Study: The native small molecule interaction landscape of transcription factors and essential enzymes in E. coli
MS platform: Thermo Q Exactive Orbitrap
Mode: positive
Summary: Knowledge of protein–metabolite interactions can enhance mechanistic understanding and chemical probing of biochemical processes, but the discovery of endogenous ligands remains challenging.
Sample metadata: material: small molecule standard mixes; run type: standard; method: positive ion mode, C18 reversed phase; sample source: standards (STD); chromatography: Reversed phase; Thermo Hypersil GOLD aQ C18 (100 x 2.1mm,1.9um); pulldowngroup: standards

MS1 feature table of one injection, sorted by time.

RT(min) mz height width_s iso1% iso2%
3.83 160.990 3.3e4 14 - -
3.85 594.472 3.4e5 4 - -
3.85 879.360 2.1e5 4 - -
3.85 305.135 1.4e5 4 - -
3.85 383.078 1.4e5 5 - -
3.85 283.153 1.2e5 11 - -
3.85 348.029 9.1e4 7 - -
3.85 249.149 7.4e4 27 - -
3.85 223.096 7.0e4 6 - -
3.85 219.174 6.0e4 11 - -
3.85 223.538 5.7e4 12 - -
3.85 265.143 5.5e4 31 - -
3.85 151.148 3.9e4 6 - -
3.85 202.873 3.3e4 8 - -
3.87 268.073 3.5e5 6 - -
3.87 498.963 3.1e5 4 - -
3.87 254.057 2.9e5 6 - -
3.87 371.043 2.7e5 4 - -
3.87 177.054 2.7e5 5 - -
3.87 338.545 2.6e5 5 - -
3.87 400.023 2.3e5 3 - -
3.87 361.085 2.2e5 5 - -
3.87 341.010 2.2e5 3 - -
3.87 357.054 2.1e5 5 - -
3.87 331.002 2.0e5 5 - -
3.87 373.001 1.9e5 3 - -
3.87 349.013 1.9e5 6 - -
3.87 287.093 1.8e5 7 - -
3.87 229.004 1.5e5 5 - -
3.87 396.029 1.4e5 5 - -
3.87 355.066 1.2e5 5 - -
3.87 245.078 1.1e5 5 - -
3.87 213.091 1.1e5 5 - -
3.87 197.059 9.5e4 7 - -
3.87 489.005 9.4e4 4 - -
3.87 301.110 9.0e4 8 - -
3.87 225.054 8.9e4 5 - -
3.87 474.990 8.8e4 5 - -
3.87 512.940 8.7e4 4 - -
3.87 275.089 8.7e4 6 - -
